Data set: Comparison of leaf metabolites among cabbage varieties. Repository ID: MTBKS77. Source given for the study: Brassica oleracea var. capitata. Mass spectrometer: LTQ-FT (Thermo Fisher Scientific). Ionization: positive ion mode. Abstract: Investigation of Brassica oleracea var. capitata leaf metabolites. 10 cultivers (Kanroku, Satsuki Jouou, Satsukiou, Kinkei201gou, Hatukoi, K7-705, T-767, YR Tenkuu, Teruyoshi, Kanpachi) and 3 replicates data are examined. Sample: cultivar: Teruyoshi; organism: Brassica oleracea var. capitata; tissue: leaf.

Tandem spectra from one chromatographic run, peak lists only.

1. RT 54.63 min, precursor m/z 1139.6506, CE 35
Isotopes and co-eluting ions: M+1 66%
879.457:0.01
914.563:0.01
1010.655:0.04
1053.542:0.04
1081.571:1.00
1082.469:0.02
1111.784:0.02
1121.644:0.39

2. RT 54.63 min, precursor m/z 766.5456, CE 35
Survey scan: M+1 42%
337.062:0.15
429.468:0.17
432.413:0.13
433.292:0.16
513.346:0.21
569.543:0.20
587.553:1.00
627.771:0.13
637.350:0.10
638.500:0.11
654.584:0.14
656.181:0.16
731.063:0.14
748.808:0.40

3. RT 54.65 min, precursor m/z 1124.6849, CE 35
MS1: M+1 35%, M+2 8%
863.544:0.02
864.620:0.02
898.553:0.02
994.601:0.07
995.572:0.07
1037.685:0.03
1038.672:0.03
1062.762:0.02
1065.695:0.95
1066.643:1.00
1095.612:0.03
1096.636:0.04
1105.682:0.21
1106.661:0.26

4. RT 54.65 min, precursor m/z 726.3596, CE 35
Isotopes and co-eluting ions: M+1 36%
362.954:0.10
380.367:0.16
419.360:0.09
483.683:0.12
497.298:0.14
530.303:0.11
551.402:0.09
582.469:0.12
609.191:1.00
613.461:0.37
614.442:0.09
618.736:0.10
707.577:0.38
708.611:0.16

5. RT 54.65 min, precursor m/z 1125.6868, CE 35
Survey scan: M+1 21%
864.496:0.02
865.533:0.02
899.702:0.02
995.605:0.06
996.717:0.08
1038.659:0.03
1039.698:0.04
1065.939:0.10
1066.693:0.85
1067.665:1.00
1096.674:0.03
1097.785:0.04
1106.688:0.21
1107.701:0.25

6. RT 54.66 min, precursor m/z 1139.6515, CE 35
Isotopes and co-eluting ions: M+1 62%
914.439:0.01
1010.515:0.04
1053.610:0.04
1081.579:1.00
1082.701:0.01
1111.508:0.04
1121.584:0.39

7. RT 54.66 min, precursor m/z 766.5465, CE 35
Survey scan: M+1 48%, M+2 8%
541.257:0.16
569.457:0.15
586.936:0.29
587.614:1.00
625.992:0.10
654.392:0.15
655.551:0.15
656.538:0.09
692.177:0.10
730.688:0.22
731.362:0.10
748.166:0.16
749.013:0.10
751.478:0.09

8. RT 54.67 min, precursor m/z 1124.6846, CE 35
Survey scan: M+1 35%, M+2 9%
863.541:0.02
898.385:0.02
994.612:0.06
995.683:0.07
1037.662:0.03
1038.623:0.04
1062.670:0.03
1065.693:0.91
1066.640:1.00
1067.688:0.02
1095.689:0.04
1096.721:0.05
1105.699:0.20
1106.670:0.27

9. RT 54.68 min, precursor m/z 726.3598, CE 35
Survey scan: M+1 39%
426.369:0.14
474.790:0.09
485.407:0.07
516.314:0.14
525.662:0.06
529.137:0.07
600.743:0.07
608.503:0.27
609.257:1.00
612.772:0.11
613.486:0.15
627.351:0.20
695.020:0.07
707.671:0.09

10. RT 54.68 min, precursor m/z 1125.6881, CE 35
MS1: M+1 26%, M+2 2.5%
864.492:0.02
900.616:0.01
950.683:0.02
995.707:0.04
996.720:0.06
1038.678:0.02
1039.627:0.03
1063.737:0.01
1066.556:0.68
1067.619:1.00
1096.805:0.02
1097.720:0.04
1106.611:0.12
1107.640:0.28

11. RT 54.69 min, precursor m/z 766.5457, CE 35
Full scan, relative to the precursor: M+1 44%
305.370:0.08
337.127:0.09
371.105:0.10
541.302:0.12
569.528:0.11
587.451:1.00
611.166:0.09
626.383:0.08
655.267:0.10
656.475:0.24
681.566:0.13
720.501:0.09
731.370:0.33
748.401:0.14

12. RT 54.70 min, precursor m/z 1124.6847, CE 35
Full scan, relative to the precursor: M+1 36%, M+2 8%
863.458:0.02
864.618:0.02
898.559:0.03
899.601:0.02
994.511:0.06
995.571:0.07
1037.619:0.02
1038.659:0.04
1065.673:0.96
1066.639:1.00
1095.722:0.03
1096.685:0.04
1105.681:0.21
1106.645:0.27

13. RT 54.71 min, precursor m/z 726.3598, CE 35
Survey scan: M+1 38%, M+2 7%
261.124:0.08
292.346:0.06
419.268:0.09
518.442:0.07
547.882:0.06
587.519:0.05
596.440:0.05
600.762:0.08
609.053:1.00
610.182:0.08
613.392:0.29
614.385:0.10
698.616:0.08
708.758:0.13

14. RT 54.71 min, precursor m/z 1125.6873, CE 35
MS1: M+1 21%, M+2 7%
864.513:0.02
865.514:0.01
899.579:0.01
995.638:0.07
996.674:0.05
1038.712:0.03
1039.654:0.03
1062.568:0.01
1066.620:1.00
1067.642:0.81
1096.671:0.03
1097.736:0.03
1106.711:0.22
1107.677:0.22

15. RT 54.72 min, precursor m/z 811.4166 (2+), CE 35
666.098:0.08
679.801:0.15
680.439:0.35
722.722:0.11
736.699:1.00
737.519:0.18
788.035:0.08
788.662:0.12
793.565:0.06
1065.471:0.06
1164.611:0.11
1165.650:0.12
1221.712:0.05
1222.686:0.07

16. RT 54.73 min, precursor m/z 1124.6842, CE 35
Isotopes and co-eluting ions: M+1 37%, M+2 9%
863.416:0.02
864.495:0.02
898.586:0.02
994.578:0.06
995.752:0.07
1037.676:0.03
1038.705:0.03
1061.591:0.02
1065.703:0.86
1066.646:1.00
1095.574:0.04
1096.718:0.04
1105.691:0.18
1106.658:0.23

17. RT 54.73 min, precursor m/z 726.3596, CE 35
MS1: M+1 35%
351.061:0.07
413.139:0.09
452.363:0.13
524.635:0.08
541.677:0.06
565.331:0.07
581.660:0.05
609.248:1.00
613.675:0.05
622.363:0.05
646.584:0.08
693.349:0.10
698.863:0.06
707.558:0.07

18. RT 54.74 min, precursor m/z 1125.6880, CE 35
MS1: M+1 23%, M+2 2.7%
864.570:0.02
949.655:0.01
994.921:0.02
995.644:0.06
996.660:0.05
1038.652:0.03
1039.702:0.03
1062.797:0.01
1066.594:1.00
1067.645:0.65
1096.596:0.03
1097.667:0.03
1106.622:0.20
1107.663:0.20

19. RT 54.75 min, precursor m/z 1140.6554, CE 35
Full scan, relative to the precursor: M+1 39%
914.551:0.01
915.503:0.02
1010.586:0.04
1011.570:0.04
1053.580:0.03
1054.597:0.02
1081.618:0.77
1082.602:1.00
1111.609:0.02
1112.699:0.04
1121.639:0.27
1122.568:0.40

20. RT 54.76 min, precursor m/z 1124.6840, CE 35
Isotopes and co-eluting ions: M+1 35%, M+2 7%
863.498:0.03
864.566:0.02
898.510:0.02
994.588:0.07
995.603:0.06
1037.581:0.03
1038.625:0.04
1062.644:0.02
1065.649:1.00
1066.628:0.90
1095.602:0.03
1096.730:0.03
1105.653:0.25
1106.642:0.24

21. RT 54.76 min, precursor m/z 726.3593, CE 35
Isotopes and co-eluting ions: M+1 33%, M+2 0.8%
397.277:0.13
419.255:0.14
446.658:0.11
539.190:0.25
554.097:0.12
583.244:0.14
596.434:0.10
608.783:0.24
609.448:1.00
613.365:0.24
614.361:0.20
679.161:0.11
695.264:0.16
707.681:0.14

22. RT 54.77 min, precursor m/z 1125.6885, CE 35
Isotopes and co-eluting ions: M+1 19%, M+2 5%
864.539:0.02
865.661:0.02
899.622:0.02
995.645:0.06
996.666:0.05
1038.719:0.02
1039.709:0.04
1063.658:0.02
1066.646:0.91
1067.643:1.00
1096.654:0.03
1097.717:0.03
1106.705:0.18
1107.698:0.26

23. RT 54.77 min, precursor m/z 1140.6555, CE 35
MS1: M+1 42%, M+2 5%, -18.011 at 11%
914.520:0.02
915.488:0.01
1010.521:0.05
1011.593:0.03
1053.636:0.02
1054.624:0.03
1081.653:1.00
1082.646:0.81
1111.639:0.03
1112.637:0.03
1121.670:0.36
1122.636:0.31

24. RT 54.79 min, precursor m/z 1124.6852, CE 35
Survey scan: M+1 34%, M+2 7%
863.536:0.02
864.498:0.02
898.482:0.02
899.572:0.02
994.580:0.08
995.601:0.07
1037.617:0.03
1038.660:0.03
1065.620:0.87
1066.610:1.00
1095.562:0.02
1096.707:0.04
1105.632:0.21
1106.688:0.26

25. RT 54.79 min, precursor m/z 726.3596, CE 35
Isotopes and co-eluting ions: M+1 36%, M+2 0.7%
292.306:0.10
394.699:0.08
469.289:0.14
470.257:0.10
512.428:0.09
524.582:0.09
563.355:0.07
582.624:0.13
609.242:1.00
614.173:0.11
631.187:0.09
694.525:0.14
707.534:0.10
708.378:0.16

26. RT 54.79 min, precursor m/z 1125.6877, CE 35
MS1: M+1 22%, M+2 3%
864.560:0.03
899.657:0.02
995.603:0.08
996.627:0.05
1038.602:0.04
1039.660:0.03
1062.682:0.02
1066.078:0.23
1066.691:1.00
1067.646:0.78
1096.578:0.05
1097.699:0.03
1106.614:0.28
1107.727:0.20

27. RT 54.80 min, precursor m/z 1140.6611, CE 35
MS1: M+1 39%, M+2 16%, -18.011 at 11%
914.514:0.01
915.536:0.01
1010.628:0.04
1011.616:0.04
1053.590:0.03
1054.622:0.03
1081.658:1.00
1082.641:0.97
1083.561:0.02
1111.612:0.02
1112.643:0.03
1121.692:0.40
1122.643:0.41

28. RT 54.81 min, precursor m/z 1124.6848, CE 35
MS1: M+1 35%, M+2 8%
863.567:0.02
864.592:0.03
898.539:0.02
994.621:0.06
995.674:0.07
1037.624:0.03
1038.606:0.04
1065.702:0.79
1066.643:1.00
1067.692:0.02
1095.643:0.02
1096.639:0.04
1105.684:0.16
1106.673:0.25

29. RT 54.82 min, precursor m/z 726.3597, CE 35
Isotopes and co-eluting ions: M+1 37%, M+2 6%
348.058:0.06
357.166:0.11
383.655:0.07
495.384:0.11
505.667:0.09
524.080:0.05
608.626:0.30
609.379:1.00
613.481:0.24
614.575:0.07
640.406:0.12
695.412:0.13
707.714:0.10
708.766:0.08

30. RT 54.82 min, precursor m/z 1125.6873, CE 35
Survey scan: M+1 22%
864.536:0.02
994.688:0.01
995.663:0.09
996.671:0.04
1038.671:0.03
1039.677:0.02
1062.627:0.02
1065.991:0.17
1066.666:1.00
1067.661:0.67
1096.671:0.04
1097.725:0.02
1106.618:0.30
1107.674:0.17

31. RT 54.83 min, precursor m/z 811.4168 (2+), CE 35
666.433:0.10
680.185:0.46
681.079:0.12
722.700:0.14
736.669:1.00
737.389:0.21
788.406:0.23
793.175:0.06
793.988:0.06
801.993:0.06
1066.489:0.07
1164.549:0.11
1165.606:0.15
1222.611:0.07

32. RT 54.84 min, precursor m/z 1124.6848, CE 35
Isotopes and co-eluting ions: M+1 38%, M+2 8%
863.719:0.02
864.521:0.01
899.503:0.01
994.561:0.05
995.650:0.07
1037.640:0.02
1038.661:0.06
1062.670:0.02
1065.633:0.53
1066.644:1.00
1067.585:0.02
1096.736:0.05
1105.733:0.13
1106.679:0.27

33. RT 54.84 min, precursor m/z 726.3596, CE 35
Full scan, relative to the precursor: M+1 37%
284.312:0.05
447.197:0.08
484.549:0.13
485.365:0.13
486.335:0.12
609.312:1.00
613.585:0.18
614.589:0.25
640.336:0.14
654.652:0.07
694.601:0.11
698.790:0.12
707.596:0.17
708.308:0.08

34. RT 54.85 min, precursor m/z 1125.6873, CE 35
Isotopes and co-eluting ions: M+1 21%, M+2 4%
864.550:0.02
899.632:0.02
994.811:0.01
995.659:0.07
996.748:0.04
1038.686:0.03
1039.671:0.03
1062.733:0.01
1066.583:1.00
1067.635:0.53
1096.548:0.04
1097.740:0.02
1106.655:0.23
1107.651:0.15

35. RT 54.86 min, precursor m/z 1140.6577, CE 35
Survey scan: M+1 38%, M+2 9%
880.536:0.01
915.485:0.01
1010.569:0.03
1011.539:0.04
1053.627:0.03
1054.735:0.02
1081.650:0.58
1082.622:1.00
1111.778:0.01
1112.698:0.03
1121.622:0.23
1122.614:0.42

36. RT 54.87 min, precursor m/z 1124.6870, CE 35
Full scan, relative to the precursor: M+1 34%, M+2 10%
863.507:0.02
864.487:0.03
899.556:0.02
994.548:0.06
995.597:0.06
1037.713:0.03
1038.668:0.03
1062.842:0.02
1065.659:0.76
1066.617:1.00
1095.710:0.02
1096.762:0.03
1105.638:0.17
1106.633:0.23

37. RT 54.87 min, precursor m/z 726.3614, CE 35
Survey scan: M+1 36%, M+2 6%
444.099:0.19
471.424:0.13
484.384:0.30
485.792:0.10
596.740:0.23
609.358:1.00
612.293:0.14
613.296:0.38
614.527:0.27
667.373:0.12
681.364:0.16
694.141:0.31
695.406:0.14
707.503:0.23

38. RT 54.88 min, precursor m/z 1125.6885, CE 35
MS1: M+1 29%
863.708:0.01
865.552:0.02
994.944:0.02
995.737:0.08
996.700:0.07
1038.667:0.03
1039.676:0.02
1062.885:0.02
1066.565:1.00
1067.627:0.89
1096.636:0.03
1097.647:0.03
1106.649:0.23
1107.757:0.21

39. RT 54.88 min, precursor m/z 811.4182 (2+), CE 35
666.071:0.09
679.855:0.28
680.567:0.36
722.721:0.11
736.628:1.00
737.462:0.23
788.148:0.18
793.530:0.09
801.827:0.06
1065.467:0.07
1066.516:0.06
1164.558:0.13
1165.638:0.11
1221.631:0.06

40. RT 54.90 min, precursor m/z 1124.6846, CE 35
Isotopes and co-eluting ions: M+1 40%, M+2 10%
863.624:0.02
864.579:0.02
899.646:0.01
994.616:0.07
995.728:0.07
1037.694:0.03
1038.672:0.05
1062.655:0.02
1065.700:0.73
1066.670:1.00
1095.629:0.03
1096.707:0.04
1105.709:0.17
1106.698:0.29

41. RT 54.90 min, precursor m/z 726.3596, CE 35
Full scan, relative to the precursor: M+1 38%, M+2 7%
417.851:0.15
472.729:0.14
495.327:0.20
515.559:0.14
564.649:0.15
601.552:0.18
609.337:1.00
613.333:0.75
614.327:0.25
672.535:0.19
694.884:0.17
707.540:0.20
708.383:0.28
709.394:0.24

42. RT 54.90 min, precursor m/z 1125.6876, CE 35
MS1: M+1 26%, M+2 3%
864.525:0.02
865.620:0.01
899.573:0.02
995.636:0.07
996.619:0.06
1038.608:0.03
1039.645:0.03
1065.757:0.07
1066.685:1.00
1067.658:0.88
1096.654:0.04
1097.698:0.03
1106.688:0.23
1107.689:0.25

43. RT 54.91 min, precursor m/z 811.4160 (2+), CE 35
666.115:0.12
680.096:0.48
681.077:0.07
722.663:0.11
736.639:1.00
737.497:0.16
788.159:0.18
789.047:0.05
793.300:0.08
1065.447:0.06
1164.517:0.15
1165.568:0.10
1221.572:0.06
1222.603:0.05

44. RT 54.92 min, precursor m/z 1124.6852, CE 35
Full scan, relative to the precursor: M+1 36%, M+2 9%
863.568:0.02
864.580:0.02
898.655:0.02
994.591:0.06
995.593:0.07
1037.594:0.03
1038.639:0.04
1062.530:0.01
1065.649:0.76
1066.596:1.00
1095.594:0.02
1096.600:0.04
1105.714:0.18
1106.651:0.27

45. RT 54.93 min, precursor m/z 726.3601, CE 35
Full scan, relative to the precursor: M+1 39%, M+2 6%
413.133:0.05
475.212:0.04
485.383:0.08
486.566:0.04
545.644:0.04
560.395:0.06
604.799:0.04
609.396:1.00
612.335:0.06
613.358:0.33
647.512:0.08
695.355:0.11
708.705:0.07
710.876:0.04

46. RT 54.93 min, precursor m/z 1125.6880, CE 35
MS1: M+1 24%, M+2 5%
864.574:0.02
899.558:0.02
994.720:0.01
995.611:0.06
996.619:0.04
1038.687:0.03
1039.767:0.02
1062.722:0.01
1066.600:1.00
1067.663:0.52
1096.625:0.04
1097.708:0.02
1106.612:0.22
1107.658:0.13

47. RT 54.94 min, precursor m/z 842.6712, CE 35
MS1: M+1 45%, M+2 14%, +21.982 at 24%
282.885:0.01
480.379:0.01
554.991:0.01
583.216:0.01
614.155:0.03
652.720:0.02
662.549:0.07
680.455:1.00
712.287:0.02
713.804:0.01
784.688:0.01
799.553:0.03
819.771:0.02
824.508:0.03

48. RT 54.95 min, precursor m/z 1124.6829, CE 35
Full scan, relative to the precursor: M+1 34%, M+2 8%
863.514:0.02
864.579:0.02
898.563:0.02
899.644:0.02
994.569:0.08
995.606:0.08
1037.664:0.04
1038.686:0.03
1065.622:0.97
1066.605:1.00
1095.657:0.03
1096.693:0.03
1105.681:0.21
1106.654:0.22

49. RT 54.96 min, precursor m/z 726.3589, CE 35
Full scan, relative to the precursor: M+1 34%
465.191:0.08
469.091:0.07
484.731:0.15
485.448:0.11
524.433:0.07
544.905:0.07
609.209:1.00
611.095:0.08
613.516:0.61
627.699:0.04
640.336:0.06
679.753:0.07
695.229:0.22
707.477:0.27

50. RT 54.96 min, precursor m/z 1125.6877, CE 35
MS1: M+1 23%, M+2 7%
864.552:0.02
899.534:0.02
994.595:0.01
995.627:0.09
996.622:0.05
1038.674:0.03
1039.751:0.04
1065.973:0.12
1066.672:1.00
1067.642:0.75
1096.677:0.04
1097.623:0.02
1106.626:0.23
1107.687:0.22

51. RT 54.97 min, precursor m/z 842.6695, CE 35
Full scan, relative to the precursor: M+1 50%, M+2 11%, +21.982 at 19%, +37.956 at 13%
617.560:0.01
644.486:0.02
662.464:0.08
680.467:1.00
706.826:0.01
720.450:0.01
725.473:0.03
761.153:0.01
767.439:0.01
773.568:0.02
811.672:0.02
820.259:0.01
824.036:0.02
824.780:0.03

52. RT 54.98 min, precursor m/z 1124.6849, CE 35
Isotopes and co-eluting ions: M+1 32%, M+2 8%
863.501:0.02
864.539:0.02
994.633:0.05
995.606:0.06
1037.661:0.03
1038.720:0.04
1062.856:0.01
1065.626:0.68
1066.630:1.00
1067.734:0.02
1095.649:0.02
1096.663:0.05
1105.661:0.16
1106.670:0.26

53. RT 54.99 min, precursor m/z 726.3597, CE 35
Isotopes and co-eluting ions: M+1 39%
398.447:0.14
477.360:0.09
484.359:0.14
485.570:0.11
527.604:0.12
530.577:0.07
602.379:0.10
609.204:1.00
612.654:0.10
613.598:0.20
614.560:0.10
694.773:0.13
707.516:0.47
708.368:0.18

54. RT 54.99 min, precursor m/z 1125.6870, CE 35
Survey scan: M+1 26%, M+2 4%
864.473:0.02
899.611:0.02
950.751:0.01
995.607:0.08
996.623:0.05
1038.727:0.04
1039.684:0.03
1066.044:0.17
1066.726:1.00
1067.629:0.90
1096.635:0.04
1097.683:0.04
1106.651:0.25
1107.713:0.25

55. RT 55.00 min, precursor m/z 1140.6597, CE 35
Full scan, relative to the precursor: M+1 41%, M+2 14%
879.465:0.01
914.610:0.01
915.612:0.01
1010.607:0.03
1011.538:0.05
1053.603:0.02
1054.538:0.03
1081.636:1.00
1082.618:1.00
1111.715:0.03
1112.602:0.02
1121.680:0.38
1122.708:0.43

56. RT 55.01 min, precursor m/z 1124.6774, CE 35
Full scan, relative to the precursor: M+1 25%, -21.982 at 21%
863.441:0.03
898.542:0.02
899.621:0.02
994.611:0.08
995.714:0.07
1037.578:0.03
1038.689:0.03
1062.785:0.02
1065.690:1.00
1066.630:0.93
1095.657:0.03
1096.581:0.04
1105.708:0.22
1106.634:0.26

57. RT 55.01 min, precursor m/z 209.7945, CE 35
86.004:0.05
97.112:0.03
108.078:0.04
153.940:0.02
167.053:0.08
168.191:0.25
173.108:0.13
173.940:0.14
180.166:1.00
181.054:0.22
182.213:0.15
192.138:0.09
194.885:0.02

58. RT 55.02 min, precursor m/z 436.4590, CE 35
160.080:0.16
192.141:0.79
195.075:0.80
196.239:0.21
197.181:0.15
224.243:0.75
225.012:0.16
325.176:0.11
386.074:0.16
397.366:0.13
401.454:0.16
404.321:1.00
408.186:0.22
418.311:0.20

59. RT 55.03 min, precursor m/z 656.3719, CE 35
319.378:0.16
331.317:0.23
353.241:0.22
384.847:0.17
444.237:0.44
447.510:0.40
448.248:0.27
541.246:0.45
556.556:0.34
557.458:0.22
610.597:0.27
624.612:1.00
638.592:0.34
646.610:0.25

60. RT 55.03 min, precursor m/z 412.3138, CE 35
240.232:0.02
267.139:0.02
284.334:0.03
343.864:1.00
348.804:0.03
363.425:0.04
374.764:0.05
380.181:0.02
381.311:0.66
395.364:0.06
396.236:0.07
397.311:0.02
401.734:0.02
403.011:0.04

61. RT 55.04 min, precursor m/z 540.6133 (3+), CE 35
311.104:0.27
396.761:0.12
408.509:0.18
415.279:0.20
426.093:0.14
439.362:0.26
440.408:0.40
495.186:0.16
498.159:0.33
512.524:0.17
522.005:0.12
666.350:0.37
680.395:0.21
736.836:1.00

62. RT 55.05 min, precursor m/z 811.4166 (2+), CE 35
666.125:0.12
679.826:0.16
680.509:0.41
722.701:0.09
736.775:1.00
737.539:0.27
788.239:0.20
788.991:0.08
794.073:0.05
1066.513:0.07
1164.639:0.11
1165.547:0.14
1166.577:0.05
1222.615:0.07

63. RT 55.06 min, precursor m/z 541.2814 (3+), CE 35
456.198:0.01
482.058:0.01
491.458:0.11
497.871:0.03
509.895:0.11
520.105:0.02
525.268:0.02
525.899:0.05
583.126:0.04
626.339:0.02
680.332:0.07
736.299:0.40
736.911:1.00
1222.077:0.01

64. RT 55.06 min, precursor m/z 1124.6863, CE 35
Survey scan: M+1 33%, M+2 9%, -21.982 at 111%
863.562:0.02
898.446:0.01
994.592:0.06
995.583:0.06
1037.778:0.03
1038.700:0.03
1062.631:0.02
1065.613:0.77
1066.650:1.00
1067.625:0.02
1095.630:0.02
1096.735:0.04
1105.648:0.17
1106.616:0.26

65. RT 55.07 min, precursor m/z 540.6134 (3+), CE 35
339.146:0.03
472.249:0.04
483.841:0.04
495.023:0.02
509.536:0.03
512.127:0.06
525.758:0.06
577.411:0.05
679.956:0.01
680.935:0.03
736.620:1.00
808.457:0.05
839.126:0.04
1137.857:0.04

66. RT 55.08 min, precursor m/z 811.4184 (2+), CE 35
666.138:0.15
680.118:0.54
681.012:0.11
722.718:0.15
736.623:1.00
737.582:0.26
787.812:0.08
788.426:0.13
793.759:0.10
1065.533:0.07
1066.551:0.05
1164.580:0.15
1165.569:0.15
1222.573:0.07

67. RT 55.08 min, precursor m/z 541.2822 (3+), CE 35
453.974:0.01
482.278:0.02
491.507:0.15
497.818:0.02
498.525:0.02
509.905:0.09
525.872:0.07
583.292:0.01
626.354:0.02
627.352:0.01
679.723:0.02
680.461:0.03
736.744:1.00
737.452:0.09

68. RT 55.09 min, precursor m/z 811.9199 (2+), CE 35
666.236:0.09
680.232:0.37
681.019:0.19
722.837:0.08
723.524:0.06
737.017:1.00
738.017:0.11
788.332:0.12
789.035:0.10
793.760:0.07
794.504:0.06
1066.437:0.06
1164.537:0.06
1165.559:0.14

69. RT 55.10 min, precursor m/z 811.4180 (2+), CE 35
666.172:0.13
680.198:0.53
681.019:0.13
722.834:0.14
736.724:1.00
737.561:0.33
788.471:0.19
793.950:0.11
1065.500:0.05
1066.509:0.07
1164.577:0.11
1165.605:0.17
1166.619:0.05
1222.642:0.07

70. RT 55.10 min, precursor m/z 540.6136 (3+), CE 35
376.666:0.10
482.705:0.04
497.779:0.06
509.533:0.14
519.004:0.07
523.174:0.05
529.432:0.06
601.630:0.05
611.620:0.09
736.324:1.00
737.095:0.23
739.548:0.04
1065.399:0.05
1221.160:0.04

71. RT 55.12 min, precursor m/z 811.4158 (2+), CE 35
666.482:0.08
680.106:0.50
680.971:0.09
723.086:0.08
736.594:1.00
737.469:0.18
787.769:0.07
788.376:0.11
793.244:0.06
802.067:0.05
1065.469:0.06
1164.544:0.17
1165.579:0.11
1221.538:0.06

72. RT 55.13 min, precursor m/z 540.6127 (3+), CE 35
307.855:0.08
327.401:0.12
407.224:0.11
429.233:0.03
472.155:0.05
491.429:1.00
505.078:0.07
566.305:0.06
736.587:0.76
872.719:0.06
1106.801:0.05
1136.506:0.07

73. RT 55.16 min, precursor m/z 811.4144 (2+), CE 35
666.227:0.14
680.165:0.53
680.988:0.13
722.951:0.20
736.747:1.00
737.538:0.26
787.959:0.07
788.640:0.14
793.302:0.07
1066.524:0.09
1164.681:0.15
1165.672:0.13
1221.667:0.08
1222.604:0.07

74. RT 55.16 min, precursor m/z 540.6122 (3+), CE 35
249.182:0.23
327.122:0.16
407.358:0.08
409.605:0.09
490.058:0.34
510.163:0.26
513.452:0.18
611.432:0.16
736.430:1.00
737.132:0.47
1059.878:0.28

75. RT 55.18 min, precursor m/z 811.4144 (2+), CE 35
666.529:0.11
680.167:0.49
680.972:0.15
722.796:0.12
736.755:1.00
737.443:0.27
788.284:0.17
789.014:0.06
793.695:0.11
1066.530:0.06
1164.542:0.09
1165.532:0.18
1166.676:0.08
1222.672:0.06

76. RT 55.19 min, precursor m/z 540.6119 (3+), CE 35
225.375:0.05
232.864:0.08
407.271:0.17
416.753:0.62
423.276:0.34
440.365:0.15
509.428:0.13
680.031:0.35
736.455:1.00

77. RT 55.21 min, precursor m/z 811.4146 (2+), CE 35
666.174:0.15
679.762:0.22
680.496:0.46
722.732:0.11
736.308:0.29
736.983:1.00
788.391:0.22
793.196:0.06
794.011:0.08
1065.577:0.07
1066.569:0.06
1164.502:0.14
1165.545:0.21
1222.550:0.08

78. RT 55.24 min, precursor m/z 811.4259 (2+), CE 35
666.151:0.12
679.834:0.19
680.527:0.43
722.648:0.08
736.657:1.00
737.481:0.29
787.845:0.07
788.531:0.12
1065.545:0.06
1066.470:0.05
1164.539:0.13
1165.541:0.15
1221.574:0.06
1222.596:0.06

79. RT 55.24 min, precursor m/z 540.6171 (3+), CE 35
409.273:0.10
441.418:0.29
446.185:0.23
473.479:0.06
489.621:0.44
523.534:0.10
626.574:0.22
679.761:1.00
691.029:0.12
736.515:0.54

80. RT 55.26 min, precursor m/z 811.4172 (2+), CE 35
666.238:0.11
680.223:0.41
681.047:0.14
722.753:0.08
723.560:0.05
728.264:0.04
736.892:1.00
737.822:0.05
788.559:0.14
793.705:0.08
1066.556:0.05
1164.669:0.10
1165.557:0.14
1222.600:0.07

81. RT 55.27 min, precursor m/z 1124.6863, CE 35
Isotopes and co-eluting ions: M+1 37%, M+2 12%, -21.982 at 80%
863.419:0.03
864.519:0.03
898.450:0.02
994.584:0.07
995.603:0.07
1037.615:0.03
1038.642:0.04
1065.707:0.89
1066.645:1.00
1067.691:0.02
1095.657:0.03
1096.681:0.03
1105.694:0.21
1106.719:0.23

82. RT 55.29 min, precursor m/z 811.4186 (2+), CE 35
666.212:0.11
679.859:0.20
680.503:0.37
723.134:0.10
736.632:1.00
737.453:0.24
788.176:0.18
793.188:0.07
793.977:0.06
1065.494:0.06
1066.480:0.06
1164.526:0.12
1165.583:0.15
1222.517:0.06

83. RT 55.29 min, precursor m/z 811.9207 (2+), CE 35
666.280:0.06
680.264:0.33
681.057:0.16
722.848:0.06
723.571:0.08
737.032:1.00
738.017:0.08
788.574:0.16
793.726:0.08
1066.560:0.06
1164.622:0.06
1165.593:0.12
1166.617:0.06
1222.616:0.05

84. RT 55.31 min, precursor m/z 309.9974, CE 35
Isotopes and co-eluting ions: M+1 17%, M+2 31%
177.053:0.04
180.191:0.03
202.001:0.10
203.998:0.17
208.116:0.03
209.116:0.05
211.159:0.04
240.037:0.03
244.064:0.24
245.262:0.08
246.045:0.47
247.166:0.09
267.962:0.56
282.076:1.00

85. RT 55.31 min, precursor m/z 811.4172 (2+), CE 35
666.229:0.11
680.228:0.37
681.052:0.13
723.036:0.11
736.892:1.00
737.953:0.05
788.294:0.12
789.015:0.08
794.094:0.05
1065.618:0.04
1066.600:0.06
1164.596:0.08
1165.609:0.11
1222.628:0.06

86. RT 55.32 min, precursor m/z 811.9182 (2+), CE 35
666.261:0.14
680.258:0.49
680.992:0.24
723.091:0.16
728.489:0.08
736.763:1.00
737.525:0.55
788.599:0.25
793.603:0.09
1066.500:0.09
1164.604:0.08
1165.623:0.18
1166.567:0.09
1222.628:0.08

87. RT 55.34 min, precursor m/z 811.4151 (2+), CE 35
666.157:0.11
680.100:0.51
680.886:0.08
722.706:0.12
736.633:1.00
737.506:0.15
788.181:0.17
788.945:0.05
793.250:0.07
1065.462:0.06
1164.522:0.15
1165.551:0.13
1221.563:0.06
1222.514:0.06

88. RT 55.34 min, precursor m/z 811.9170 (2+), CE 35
666.261:0.15
680.407:0.62
723.049:0.13
728.213:0.08
736.759:1.00
737.527:0.46
788.559:0.22
794.049:0.08
802.202:0.08
1066.479:0.06
1164.618:0.09
1165.576:0.18
1166.589:0.08
1222.488:0.09

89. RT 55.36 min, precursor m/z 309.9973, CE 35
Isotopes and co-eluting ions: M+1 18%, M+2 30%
175.067:0.03
177.044:0.05
201.994:0.10
204.016:0.19
208.077:0.04
209.037:0.07
240.005:0.03
244.085:0.26
245.250:0.11
246.099:0.57
247.152:0.08
267.921:0.52
280.926:0.04
281.981:1.00

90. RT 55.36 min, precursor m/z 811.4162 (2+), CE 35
666.537:0.11
680.133:0.48
681.023:0.09
722.698:0.12
736.613:1.00
737.459:0.22
788.214:0.14
793.175:0.05
794.035:0.06
1065.598:0.08
1164.575:0.14
1165.569:0.11
1221.543:0.06
1222.547:0.06

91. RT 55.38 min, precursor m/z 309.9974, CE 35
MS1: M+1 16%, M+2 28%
175.129:0.04
176.997:0.05
201.988:0.08
203.984:0.22
208.165:0.06
209.083:0.06
210.047:0.03
240.015:0.03
244.109:0.29
245.026:0.06
246.075:0.57
247.064:0.10
267.948:0.54
281.976:1.00
